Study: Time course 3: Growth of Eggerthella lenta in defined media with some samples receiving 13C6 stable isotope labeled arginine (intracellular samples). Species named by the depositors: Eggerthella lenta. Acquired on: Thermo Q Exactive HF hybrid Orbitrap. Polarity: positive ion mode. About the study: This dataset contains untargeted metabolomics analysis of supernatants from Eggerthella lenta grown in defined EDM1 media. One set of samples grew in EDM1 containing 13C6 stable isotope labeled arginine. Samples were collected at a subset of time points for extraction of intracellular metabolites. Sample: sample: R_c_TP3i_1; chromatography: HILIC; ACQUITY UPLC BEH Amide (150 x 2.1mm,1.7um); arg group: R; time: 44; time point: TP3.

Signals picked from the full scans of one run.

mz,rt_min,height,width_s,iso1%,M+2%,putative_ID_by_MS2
470.3508,1.11,7.2e5,2,-,-,
288.2537,1.11,6.7e5,3,-,-,
832.5638,1.11,6.3e5,2,98,-,
141.9587,1.12,6.7e7,9,-,-,
118.0652,1.12,1.0e7,7,7,-,
180.9900,1.12,3.5e6,45,-,-,
100.0758,1.12,2.5e6,4,-,-,
110.0201,1.12,2.4e6,3,-,-,
163.1330,1.12,1.6e6,11,-,-,
181.9885,1.12,1.3e6,59,-,-,
89.5068,1.12,1.2e6,3,-,-,
230.1755,1.12,1.2e6,3,-,-,
212.1649,1.12,1.1e6,3,-,-,
209.1384,1.12,1.0e6,2,-,-,
221.1747,1.12,7.6e5,2,-,-,
330.3006,1.12,6.7e5,2,-,-,
214.0897,1.13,3.2e8,12,11,5,
231.1164,1.13,2.0e7,11,9,4,
158.0272,1.13,1.5e7,10,6,4,
141.0006,1.13,6.4e6,10,6,4,
212.0744,1.13,2.2e6,4,-,-,
302.2692,1.13,1.7e6,3,-,-,
77.0389,1.13,1.5e6,10,-,-,
355.0412,1.13,7.8e5,12,-,-,
210.0588,1.13,7.7e5,6,-,-,
166.0865,1.13,7.3e5,6,-,-,C9H12NO2+
88.0758,1.14,1.7e7,4,4,-,
223.1545,1.14,6.7e5,3,-,-,
144.9823,1.16,3.4e7,9,-,-,
214.0994,1.16,2.0e6,12,11,-,
74.0966,1.17,3.4e7,2,-,-,
100.0758,1.17,3.4e6,3,-,-,
396.9030,1.17,8.1e5,5,-,-,
250.9729,1.17,7.2e5,4,-,-,
74.0965,1.18,4.7e7,7,4,-,
146.9804,1.20,1.5e7,9,-,-,
328.9157,1.20,6.9e6,14,10,10,
100.0758,1.20,3.1e6,4,-,-,
433.8195,1.20,1.4e6,9,-,-,
108.0809,1.20,1.1e6,2,-,-,C7H10N+
86.0965,1.20,1.0e6,26,7,-,
326.9203,1.20,9.1e5,15,-,-,
200.9961,1.20,6.7e5,9,-,-,
299.9129,1.20,6.3e5,7,-,-,
182.9853,1.23,5.4e7,45,4,11,
113.9638,1.23,6.1e6,9,-,-,
138.9955,1.23,5.5e6,26,-,-,
186.9811,1.23,2.4e6,59,-,-,
139.9880,1.23,2.3e6,19,-,-,
359.8189,1.23,1.3e6,5,13,-,
199.9755,1.23,1.3e6,7,-,-,
140.9959,1.23,1.2e6,28,-,-,
318.7923,1.23,9.6e5,5,11,-,
141.9834,1.23,8.5e5,26,-,-,
98.5121,1.23,4.0e6,5,-,-,
110.0201,1.23,1.7e6,5,-,-,
255.0428,1.24,1.0e6,4,9,-,
214.0164,1.24,7.5e5,3,-,-,
74.0966,1.26,2.6e7,2,-,-,
115.0951,1.26,3.5e6,3,-,-,
259.0167,1.26,2.3e6,2,-,-,
217.9901,1.26,1.3e6,2,-,-,
226.0167,1.26,1.1e6,2,-,-,
363.9204,1.26,9.0e5,2,-,-,
118.0652,1.28,4.8e6,4,2,-,
74.0965,1.33,3.6e7,6,-,-,
158.0272,1.33,7.5e6,5,-,-,
144.9823,1.34,2.5e7,16,-,-,
244.1909,1.34,1.7e7,2,13,-,C13H26NO3+
146.9804,1.34,1.1e7,16,-,-,
226.1803,1.34,1.1e7,2,13,1,
118.0652,1.34,5.5e6,4,-,-,
250.9728,1.34,2.2e6,4,6,10,
289.2487,1.34,2.1e6,2,15,-,
72.0809,1.34,1.6e6,6,-,-,
396.9029,1.34,1.0e6,4,13,11,
198.1854,1.35,1.3e7,347,-,-,
227.1756,1.36,8.7e5,5,15,-,
114.0914,1.36,1.1e8,10,6,-,C6H12NO+
158.0272,1.36,7.8e6,11,-,-,
118.0652,1.38,5.5e6,8,-,-,
230.1754,1.38,2.3e6,2,14,-,C12H24NO3+
212.1649,1.38,2.3e6,2,12,-,C12H22NO2+
141.9587,1.39,4.5e7,16,-,-,
113.9638,1.39,4.2e6,14,-,-,
98.0965,1.39,1.0e6,37,10,-,
116.0707,1.39,8.0e5,135,-,-,
198.1491,1.43,1.3e6,2,11,-,
216.1596,1.43,1.1e6,2,-,-,
72.0809,1.45,1.3e6,5,-,-,
74.0965,1.47,3.5e7,4,-,-,
103.9556,1.47,2.2e6,2,-,-,
214.1018,1.47,1.3e6,76,10,-,
96.0445,1.47,7.4e5,8,-,-,
74.0965,1.51,3.2e7,3,5,-,
141.9587,1.54,4.1e7,5,-,-,
74.0965,1.54,3.5e7,6,4,-,
196.1698,1.54,3.1e7,347,-,-,C12H22NO+
144.9823,1.54,2.1e7,18,-,-,
146.9804,1.54,9.8e6,11,-,-,
118.0652,1.54,4.8e6,21,-,-,
113.9638,1.54,4.3e6,12,-,-,
132.1021,1.54,2.6e6,78,-,-,
103.9556,1.54,2.2e6,4,3,-,
72.0809,1.54,1.4e6,5,-,-,
223.9885,1.54,1.1e6,88,-,-,
158.0271,1.55,6.2e6,3,-,-,
187.1441,1.59,8.3e5,11,-,-,
170.1177,1.60,4.9e6,3,9,-,
188.1283,1.60,2.2e6,3,9,-,C9H18NO3+
98.5121,1.60,1.3e6,5,-,-,
233.1862,1.60,9.2e5,3,-,-,
298.3469,1.63,6.8e5,3,22,-,
195.1230,1.64,7.5e6,7,9,-,
158.0271,1.64,6.8e6,8,-,-,
103.9556,1.64,2.1e6,7,-,-,
240.1808,1.64,8.6e5,6,13,-,
86.0965,1.65,8.9e5,9,-,-,
151.0966,1.69,2.1e6,6,9,-,C6H15O4+
74.0965,1.69,3.3e7,7,-,-,
256.1757,1.69,9.0e5,9,-,-,
239.1491,1.70,1.7e6,9,11,-,
74.0965,1.74,2.8e7,2,-,-,
146.9804,1.74,7.7e6,7,-,-,
113.9638,1.74,3.8e6,3,-,-,
139.0504,1.77,1.0e7,3,6,-,C6H7N2O2+
121.0398,1.77,5.5e6,4,6,-,C6H5N2O+
300.2019,1.78,1.3e6,6,-,-,
256.3002,1.78,1.1e6,2,15,-,
74.0965,1.78,2.9e7,3,-,-,
113.9638,1.82,3.5e6,5,-,-,
86.0965,1.82,8.2e5,4,-,-,
98.0965,1.82,6.8e5,40,-,-,
144.9823,1.83,1.7e7,5,-,-,
72.0809,1.83,1.2e6,11,-,-,
344.2282,1.83,1.0e6,5,18,-,
97.9689,1.85,7.6e6,12,-,-,
118.0652,1.85,4.1e6,11,-,-,
146.9805,1.86,7.7e6,5,-,-,
138.9955,1.86,3.2e6,15,-,-,
388.2545,1.86,7.6e5,6,-,-,
74.0965,1.87,2.9e7,4,-,-,
122.0965,1.91,1.8e7,4,8,-,C8H12N+
86.0965,1.91,8.7e5,25,-,-,
98.5121,1.91,1.1e6,6,-,-,
72.0809,1.91,1.0e6,7,-,-,
158.0272,1.94,5.9e6,12,-,-,
246.1524,1.95,7.3e5,11,11,-,
74.0965,1.98,2.6e7,3,0,-,
75.0998,1.98,1.2e6,9,-,-,
98.5121,2.00,1.1e6,10,-,-,
97.9688,2.03,6.2e6,2,-,-,
113.9638,2.03,3.4e6,10,-,-,
199.9755,2.08,4.4e6,7,4,10,
158.9489,2.08,1.3e6,7,-,-,
87.0918,2.08,1.1e6,38,-,-,C4H11N2+
72.0809,2.08,9.5e5,10,-,-,
74.0965,2.10,2.5e7,5,-,-,
299.9128,2.12,9.0e5,8,-,-,
146.9804,2.13,6.7e6,25,-,-,
121.9663,2.13,6.6e5,61,-,-,
75.0999,2.18,1.2e6,20,-,-,
98.5121,2.18,1.0e6,5,-,-,
141.9587,2.21,2.8e7,9,-,-,
98.5121,2.22,1.1e6,3,-,-,
74.0965,2.25,2.5e7,10,-,-,
158.0271,2.26,6.1e6,14,-,-,
98.5121,2.28,1.0e6,8,-,-,
141.9587,2.29,2.9e7,7,-,-,
118.0652,2.29,3.8e6,11,-,-,
72.0809,2.32,9.5e5,12,-,-,
74.0965,2.35,2.4e7,11,-,-,
141.9587,2.42,2.7e7,9,-,-,
75.1001,2.44,9.8e5,3,-,-,
158.0272,2.45,5.8e6,3,-,-,
304.2848,2.47,2.8e6,6,19,2,
130.1592,2.49,3.4e6,5,8,-,
141.9587,2.50,2.6e7,5,-,-,
144.9823,2.50,1.2e7,2,-,-,
74.0965,2.51,2.3e7,5,-,-,
98.5121,2.52,9.7e5,4,-,-,
144.9823,2.55,1.1e7,2,-,-,
98.5121,2.55,9.4e5,3,-,-,
87.0918,2.57,1.4e6,47,-,-,C4H11N2+
86.0965,2.57,8.8e5,8,-,-,
113.9638,2.57,2.9e6,6,-,-,
75.1002,2.58,9.2e5,3,-,-,
75.1002,2.63,9.3e5,4,-,-,
86.0965,2.63,8.2e5,2,-,-,
288.2900,2.64,6.9e5,5,23,-,
61.0399,2.65,8.7e5,4,-,-,
74.0965,2.66,2.0e7,2,-,-,
141.9588,2.69,2.4e7,16,-,-,
144.9823,2.69,1.0e7,21,-,-,
61.0399,2.69,1.6e6,5,-,-,
86.0965,2.69,8.0e5,4,-,-,
160.9646,2.69,7.5e5,4,-,-,
74.0965,2.71,2.2e7,8,-,-,
113.9638,2.71,2.7e6,17,-,-,
98.5122,2.71,9.2e5,7,-,-,
244.2638,2.76,1.7e6,5,13,-,
86.0965,2.81,7.9e5,7,-,-,C5H12N+
75.0997,2.82,9.3e5,2,-,-,
98.5121,2.85,8.6e5,4,-,-,
75.0999,2.87,9.8e5,8,-,-,
74.0965,2.92,2.1e7,6,4,-,
158.0272,2.92,5.6e6,6,-,-,
72.0809,2.92,8.1e5,6,-,-,
86.0965,2.92,8.1e5,13,-,-,C5H12N+
329.3166,2.93,1.2e6,6,18,-,
75.0999,2.95,8.9e5,4,-,-,
113.9638,2.96,2.7e6,6,-,-,
86.0965,2.97,7.0e5,3,-,-,
98.5121,2.99,9.0e5,17,-,-,
141.9588,3.00,2.3e7,4,-,-,
158.0272,3.01,6.1e6,43,-,-,
141.9588,3.03,2.3e7,7,-,-,
144.9823,3.05,9.1e6,2,-,-,
146.9805,3.05,4.1e6,12,-,-,
113.9638,3.05,2.7e6,2,-,-,
88.0758,3.08,9.1e5,86,-,-,C4H10NO+
74.0965,3.10,2.0e7,4,5,-,
138.0915,3.10,3.8e6,7,-,-,C8H12NO+
144.9823,3.11,9.3e6,4,-,-,
301.2853,3.18,3.1e6,6,19,2,
75.0999,3.18,8.5e5,13,-,-,
98.5121,3.18,7.9e5,4,-,-,
144.9823,3.21,8.4e6,6,-,-,
113.9638,3.21,2.4e6,6,-,-,
141.9588,3.22,2.3e7,6,-,-,
97.9689,3.22,4.9e6,55,-,-,
138.0915,3.22,4.5e6,9,8,-,C8H12NO+
118.0652,3.22,3.7e6,7,-,-,
98.5121,3.24,7.9e5,3,-,-,
144.9823,3.26,8.2e6,34,-,-,
113.9638,3.26,2.5e6,5,-,-,
141.9588,3.30,2.1e7,5,-,-,
74.0965,3.31,2.0e7,6,-,-,
87.0918,3.31,1.2e6,14,-,-,
72.0809,3.31,7.9e5,20,-,-,
146.9805,3.32,3.7e6,87,-,-,
98.5122,3.32,8.3e5,12,-,-,
102.1278,3.33,1.1e6,5,-,-,C6H16N+
141.9588,3.39,2.2e7,9,-,-,
118.0653,3.39,3.7e6,9,-,-,
75.0999,3.40,8.0e5,6,-,-,
113.9639,3.42,2.4e6,8,-,-,
102.1279,3.42,2.0e6,8,7,-,C6H16N+
139.0504,3.45,1.3e6,6,6,-,C6H7N2O2+
75.0999,3.45,8.3e5,4,-,-,
74.0966,3.48,1.7e7,2,-,-,
74.0965,3.50,1.8e7,7,-,-,
141.9588,3.52,2.0e7,4,-,-,
141.9587,3.57,2.1e7,3,-,-,
86.0965,3.58,8.1e5,8,-,-,
72.0809,3.58,7.1e5,5,-,-,
75.0999,3.58,6.8e5,4,-,-,
113.9638,3.59,2.3e6,8,-,-,
88.1122,3.62,6.3e5,10,-,-,
87.0918,3.63,1.1e6,18,-,-,C4H11N2+
98.5121,3.65,7.6e5,14,-,-,
98.5124,3.67,6.6e5,3,-,-,
113.9638,3.69,2.4e6,5,-,-,
118.1227,3.72,1.5e6,2,-,-,C6H16NO+
141.9587,3.74,2.2e7,7,-,-,
74.0965,3.74,1.7e7,5,-,-,
113.9638,3.74,2.5e6,2,-,-,
72.0809,3.74,7.1e5,9,6,-,
118.0652,3.77,3.7e6,5,-,-,
74.0965,3.78,1.6e7,3,4,-,
141.9587,3.82,2.1e7,7,-,-,
118.1227,3.82,1.2e7,7,6,-,C6H16NO+
113.9638,3.82,2.3e6,5,-,-,
86.0965,3.82,1.6e6,3,6,-,C5H12N+
72.0809,3.83,7.3e5,3,-,-,
75.0999,3.85,7.0e5,2,-,-,
158.0272,3.88,5.7e6,17,-,-,
144.9823,3.91,7.1e6,24,-,-,
118.0652,3.91,3.6e6,5,-,-,
113.9638,3.91,2.2e6,2,-,-,
199.1887,3.91,1.6e6,347,-,-,
98.5121,3.91,7.4e5,10,-,-,
74.0965,3.92,1.8e7,6,4,-,
72.0809,3.93,7.4e5,6,-,-,
87.0919,3.96,8.7e5,5,-,-,
98.5121,3.97,7.7e5,8,-,-,
72.0809,3.97,6.7e5,2,-,-,
118.0652,4.05,3.8e6,14,-,-,
197.1731,4.06,3.9e6,347,7,-,
74.0965,4.06,1.7e7,8,-,-,
158.0271,4.06,6.2e6,8,-,-,
87.0918,4.06,1.1e6,8,-,-,C4H11N2+
97.9689,4.11,4.7e6,10,-,-,
72.0809,4.11,7.0e5,15,-,-,
142.0864,4.11,6.5e5,229,-,-,
158.1177,4.12,1.8e6,256,-,-,C8H16NO2+
74.0965,4.13,1.8e7,5,5,-,
158.0271,4.14,5.6e6,5,-,-,
214.1018,4.14,1.0e6,101,10,-,
86.0965,4.15,8.5e5,5,-,-,
74.0965,4.16,1.7e7,3,-,-,
113.9638,4.16,2.6e6,3,-,-,
97.9688,4.17,4.9e6,4,-,-,
331.2052,4.20,8.1e5,22,18,-,C16H31N2O3S+
98.5121,4.20,6.9e5,7,-,-,
74.0965,4.22,2.0e7,5,-,-,
113.9638,4.22,2.9e6,5,-,-,
214.1017,4.25,1.0e6,69,10,-,
87.0918,4.28,1.4e6,10,-,-,C4H11N2+
144.9823,4.29,5.9e6,8,-,-,
141.9587,4.30,2.7e7,25,-,-,
118.0652,4.30,3.8e6,13,-,-,
113.9638,4.30,2.9e6,2,-,-,
74.0965,4.31,2.0e7,3,-,-,
86.0965,4.31,8.2e5,17,-,-,C5H12N+
158.0271,4.35,5.9e6,13,-,-,
141.9587,4.38,2.8e7,5,-,-,
144.9823,4.38,5.6e6,5,-,-,
118.0652,4.41,3.8e6,8,-,-,
141.9587,4.42,3.0e7,3,-,-,
97.9689,4.42,6.5e6,15,-,-,
74.0965,4.44,2.2e7,8,-,-,
113.9638,4.45,3.4e6,10,-,-,
141.9587,4.47,3.1e7,3,-,-,
74.0965,4.50,2.4e7,9,4,-,
97.9689,4.50,7.2e6,19,-,-,
158.0272,4.50,6.0e6,12,-,-,
113.9638,4.50,3.5e6,15,-,-,
87.0918,4.54,1.6e6,12,-,-,
98.5121,4.57,8.3e5,11,-,-,
158.0272,4.58,5.1e6,2,-,-,
144.9823,4.59,5.6e6,20,-,-,
87.0918,4.59,1.7e6,2,-,-,
138.9955,4.60,3.1e6,59,4,-,
74.0966,4.62,1.9e7,2,-,-,
328.9157,4.66,2.0e6,62,11,-,
118.1227,4.66,9.4e5,2,-,-,
141.9587,4.67,3.2e7,16,-,-,
118.0652,4.67,4.0e6,5,-,-,
87.0919,4.67,1.5e6,4,-,-,
158.0272,4.72,5.9e6,9,-,-,
118.1227,4.72,5.6e6,6,7,-,
287.8891,4.75,4.3e6,68,-,-,
118.0652,4.75,3.9e6,6,1,-,
74.0965,4.75,1.9e7,4,-,-,
98.5121,4.75,1.3e6,11,-,-,
114.0663,4.75,6.5e5,3,-,-,
118.0652,4.82,3.9e6,2,-,-,
113.9638,4.82,3.8e6,14,-,-,
87.0918,4.82,1.8e6,15,-,-,C4H11N2+
86.0965,4.82,7.3e5,9,-,-,
98.5121,4.83,1.4e6,3,-,-,
144.9823,4.85,4.9e6,2,-,-,
141.9587,4.86,3.0e7,8,-,-,
74.0965,4.87,2.0e7,9,4,-,
100.1121,4.89,7.4e5,2,-,-,
124.0871,4.90,9.2e5,28,-,-,C6H10N3+
97.9689,4.93,6.2e6,23,-,-,
214.0993,4.93,1.1e6,28,9,-,
74.0965,4.96,1.9e7,4,-,-,
100.1121,4.96,6.9e6,5,6,-,Cyclohexylamine; C6H13N [M+H]+
141.9587,4.97,2.8e7,17,-,-,
144.9823,4.97,4.9e6,11,-,-,
87.0918,4.97,2.0e6,6,-,-,
171.1493,4.97,8.1e5,306,10,-,C9H19N2O+
89.0420,4.99,6.6e5,2,-,-,C4H9S+
158.0272,5.00,6.4e6,16,-,-,
89.0420,5.04,1.9e6,3,3,4,C4H9S+
98.5121,5.04,1.9e6,6,-,-,
106.0686,5.04,1.2e6,4,-,-,
86.0965,5.05,9.4e5,10,-,-,
102.1278,5.05,7.1e5,104,-,-,C6H16N+
77.0389,5.05,6.3e5,28,-,-,
74.0965,5.07,1.9e7,16,0,-,
118.0652,5.07,4.1e6,10,1,-,
87.0918,5.07,2.3e6,12,-,-,
124.0871,5.07,1.0e6,14,-,-,C6H10N3+
104.1071,5.10,5.8e6,5,5,-,C5H14NO [M]+
98.5121,5.11,2.0e6,11,-,-,
116.0707,5.11,8.1e5,109,-,-,C5H9NO2 [M+H]+
146.1177,5.13,2.2e6,5,7,-,
110.0201,5.16,8.1e5,42,-,-,
118.0652,5.18,4.0e6,26,-,-,
144.9823,5.18,3.9e6,37,-,-,
132.1021,5.18,2.5e6,225,-,-,C6H14NO2+
124.0871,5.18,1.1e6,25,-,-,C6H10N3+
302.1965,5.18,9.9e5,4,16,-,
116.0707,5.18,9.3e5,18,-,-,
72.0809,5.18,7.8e5,26,-,-,
77.0390,5.20,6.6e5,9,-,-,
60.0446,5.21,8.3e5,45,-,-,
158.0272,5.23,6.2e6,12,-,-,
158.1541,5.24,1.1e6,5,10,-,
98.5121,5.25,1.8e6,8,-,-,
113.9638,5.27,2.2e6,7,-,-,
158.0272,5.29,6.3e6,7,-,-,
113.9638,5.38,2.1e6,8,-,-,
202.1803,5.39,2.9e6,4,10,-,4-Hydroxy-1-(2-hydroxyethyl)-2;2;6;6-tetramethylpiperidine; C11H23NO2 [M+H]+
98.5121,5.39,1.4e6,18,-,-,
86.0965,5.39,6.8e5,6,-,-,
